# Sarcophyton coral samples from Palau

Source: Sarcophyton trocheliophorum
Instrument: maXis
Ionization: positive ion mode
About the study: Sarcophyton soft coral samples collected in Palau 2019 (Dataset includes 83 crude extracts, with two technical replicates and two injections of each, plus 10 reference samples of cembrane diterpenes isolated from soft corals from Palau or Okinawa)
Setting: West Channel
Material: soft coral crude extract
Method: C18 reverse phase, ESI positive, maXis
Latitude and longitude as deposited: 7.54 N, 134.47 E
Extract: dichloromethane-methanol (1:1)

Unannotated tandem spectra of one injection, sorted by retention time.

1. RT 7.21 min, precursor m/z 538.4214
86.0623 / 91
104.0760 / 999
105.0800 / 63
124.9718 / 173
166.0406 / 23
184.0522 / 669
185.0549 / 47
538.4208 / 761

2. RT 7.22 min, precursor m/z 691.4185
327.1832 / 290
339.1822 / 340
341.1997 / 512
343.1805 / 403
355.1800 / 999
357.1946 / 847
359.2095 / 283
371.1743 / 651
373.1905 / 490
403.1643 / 382
405.1822 / 417
688.3994 / 282
689.4069 / 892
691.4201 / 699

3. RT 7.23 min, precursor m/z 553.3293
121.0358 / 367
121.0726 / 357
133.0744 / 472
157.0775 / 410
169.0786 / 463
171.0940 / 453
195.0962 / 390
196.1035 / 447
197.1129 / 409
209.1108 / 389
211.1295 / 999
263.1279 / 402
319.1939 / 567
553.3287 / 985

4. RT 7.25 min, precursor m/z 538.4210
86.0628 / 82
104.0760 / 999
105.0787 / 84
124.9721 / 240
157.0759 / 24
166.0396 / 25
184.0518 / 733
185.0583 / 31
535.3404 / 32
536.4059 / 25
538.4219 / 871

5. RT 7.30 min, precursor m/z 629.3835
151.0873 / 132
163.0519 / 999
164.0565 / 156
175.0536 / 187
177.0692 / 314
189.0704 / 140
217.1034 / 143
251.1641 / 160
269.1762 / 184
279.1609 / 168
297.1726 / 528
315.1848 / 363
611.3737 / 155
627.4019 / 139

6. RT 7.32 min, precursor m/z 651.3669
315.1823 / 26
337.1676 / 999
338.1708 / 257
339.1783 / 39
355.1793 / 30
360.2062 / 53
651.3654 / 43

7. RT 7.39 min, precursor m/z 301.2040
105.0387 / 593
107.0545 / 466
119.0565 / 668
121.0729 / 484
131.0580 / 577
133.0736 / 641
135.0536 / 393
145.0748 / 875
149.0714 / 435
157.0776 / 420
159.0928 / 888
163.0884 / 497
175.0897 / 999
301.2034 / 398

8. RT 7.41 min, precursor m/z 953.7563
75.0079 / 59
85.0670 / 22
93.0218 / 245
133.0224 / 35
169.1725 / 22
253.2741 / 20
327.3157 / 55
345.3266 / 999
346.3306 / 236
347.3323 / 26
423.3410 / 56
499.3576 / 40

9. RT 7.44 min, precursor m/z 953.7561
93.0235 / 149
259.1549 / 49
345.3271 / 409
346.3279 / 115
372.1825 / 50
424.3164 / 409
425.3214 / 103
499.3566 / 161
550.3366 / 56
553.2549 / 999
553.3474 / 54
554.2582 / 221
555.2614 / 96
951.5508 / 50

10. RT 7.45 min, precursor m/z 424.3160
109.0197 / 10
136.0470 / 64
137.0512 / 8
150.0643 / 44
178.0987 / 26
206.1327 / 18
220.1494 / 32
248.1817 / 11
290.2346 / 8
346.2995 / 14
360.3149 / 135
361.3182 / 34
409.2929 / 24
424.3156 / 999

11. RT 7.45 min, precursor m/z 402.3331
108.0173 / 104
338.3321 / 999
339.3351 / 218
340.3386 / 25

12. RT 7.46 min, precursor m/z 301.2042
105.0392 / 448
107.0551 / 688
119.0560 / 492
131.0583 / 502
133.0739 / 480
143.0595 / 394
145.0752 / 665
149.0713 / 430
157.0770 / 460
159.0925 / 623
163.0885 / 437
171.0945 / 372
175.0900 / 999
189.1078 / 411

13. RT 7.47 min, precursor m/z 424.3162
109.0192 / 12
136.0465 / 92
150.0642 / 53
178.0983 / 34
206.1326 / 26
220.1494 / 32
248.1835 / 15
290.2323 / 13
346.3005 / 21
360.3147 / 134
361.3185 / 31
409.2930 / 31
422.3004 / 11
424.3158 / 999

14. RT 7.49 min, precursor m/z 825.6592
184.0513 / 145
185.0534 / 20
360.3171 / 26
422.3016 / 31
424.3162 / 999
425.3186 / 289
426.3178 / 68
739.4046 / 53

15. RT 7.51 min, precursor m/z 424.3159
109.0180 / 10
121.0716 / 10
136.0472 / 64
150.0643 / 53
178.0969 / 24
206.1308 / 27
220.1497 / 31
248.1847 / 16
290.2312 / 12
346.2957 / 14
360.3158 / 151
361.3166 / 31
409.2913 / 29
424.3157 / 999

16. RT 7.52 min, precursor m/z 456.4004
84.9943 / 675
85.9975 / 42
107.0544 / 30
144.0751 / 88
145.0767 / 36
289.1391 / 34
295.2866 / 35
307.1460 / 28
344.1540 / 39
397.3251 / 172
398.3284 / 39
453.3266 / 35
454.2954 / 32
456.4008 / 999

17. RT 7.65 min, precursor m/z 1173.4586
587.2281 / 999
588.2306 / 403
589.2411 / 206
590.2443 / 56

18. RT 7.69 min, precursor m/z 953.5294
305.1991 / 7
355.1791 / 5
489.2480 / 7
651.3001 / 104
652.3021 / 39
653.3049 / 11
655.3939 / 5
705.3500 / 34
706.3531 / 14
791.4771 / 14
792.4720 / 9
951.5742 / 10
953.5295 / 999

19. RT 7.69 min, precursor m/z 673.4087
325.1307 / 103
339.1831 / 149
341.1989 / 144
343.1774 / 69
355.1787 / 999
356.1825 / 201
357.1937 / 176
371.1750 / 151
372.1803 / 65
373.1891 / 152
387.1714 / 148
389.1873 / 98
671.3944 / 245
673.4102 / 302

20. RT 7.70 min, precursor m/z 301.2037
93.0368 / 475
105.0391 / 639
107.0548 / 541
119.0560 / 684
121.0724 / 455
131.0581 / 441
133.0741 / 528
143.0590 / 391
145.0754 / 758
147.0909 / 449
157.0769 / 544
159.0929 / 999
171.0944 / 454
175.0898 / 813

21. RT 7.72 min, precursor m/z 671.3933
311.1516 / 177
325.1307 / 675
326.1325 / 169
339.1491 / 155
339.1845 / 338
341.1983 / 344
355.1791 / 999
356.1827 / 222
357.1929 / 218
371.1735 / 335
373.1912 / 246
387.1693 / 177
669.3839 / 216
671.3939 / 568

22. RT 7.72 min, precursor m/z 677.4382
341.1996 / 963
342.2027 / 273
343.1809 / 188
343.2133 / 292
355.1782 / 339
357.1928 / 336
359.2091 / 346
371.1758 / 235
373.1900 / 241
387.1690 / 361
389.1849 / 269
674.4161 / 364
675.4236 / 826
677.4381 / 999

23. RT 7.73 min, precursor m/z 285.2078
81.0348 / 684
93.0372 / 666
95.0538 / 674
105.0390 / 999
107.0552 / 722
119.0563 / 968
121.0725 / 558
131.0579 / 808
133.0740 / 779
145.0754 / 966
157.0768 / 676
159.0932 / 974
171.0943 / 802
175.0895 / 541

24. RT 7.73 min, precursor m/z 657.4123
338.1740 / 67
339.1829 / 360
340.1881 / 113
341.1995 / 207
343.1785 / 61
355.1790 / 638
356.1828 / 162
357.1939 / 101
371.1747 / 153
373.1899 / 137
654.5690 / 173
655.3977 / 855
655.5681 / 62
657.4127 / 999

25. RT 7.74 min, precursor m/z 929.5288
347.0856 / 7
653.3154 / 62
654.3214 / 22
655.3210 / 6
679.3303 / 43
680.3364 / 15
767.4731 / 11
768.4829 / 6
929.5280 / 999

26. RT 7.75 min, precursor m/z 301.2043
105.0389 / 605
107.0544 / 636
119.0563 / 819
121.0728 / 496
131.0576 / 633
133.0735 / 630
135.0545 / 487
145.0751 / 862
147.0909 / 481
157.0767 / 598
159.0929 / 860
171.0933 / 502
175.0896 / 999
301.2036 / 503

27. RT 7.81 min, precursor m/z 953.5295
184.0502 / 35
299.1891 / 16
339.1835 / 21
341.1916 / 17
639.3965 / 16
677.3152 / 66
678.3201 / 21
679.3289 / 82
680.3306 / 33
791.4633 / 19
950.6024 / 18
951.5559 / 17
951.5964 / 20
953.5298 / 999

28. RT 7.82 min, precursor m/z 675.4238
339.1820 / 384
341.1996 / 934
343.1793 / 266
355.1794 / 741
357.1949 / 579
359.2091 / 246
371.1746 / 616
372.1805 / 248
373.1897 / 323
387.1714 / 392
389.1873 / 373
672.3985 / 248
673.4115 / 999
675.4247 / 703

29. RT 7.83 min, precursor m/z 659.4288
325.2034 / 151
339.1827 / 267
341.1967 / 337
342.2055 / 163
343.1789 / 155
343.2134 / 285
355.1787 / 329
356.1829 / 126
357.1955 / 225
371.1740 / 312
373.1901 / 438
656.4344 / 344
657.4131 / 999
659.4281 / 855

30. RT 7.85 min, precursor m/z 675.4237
339.1823 / 377
341.1979 / 671
343.2155 / 268
355.1785 / 861
357.1935 / 469
359.2099 / 334
371.1737 / 447
373.1896 / 343
385.1564 / 236
387.1701 / 356
389.1840 / 320
672.3984 / 250
673.4091 / 999
675.4250 / 733
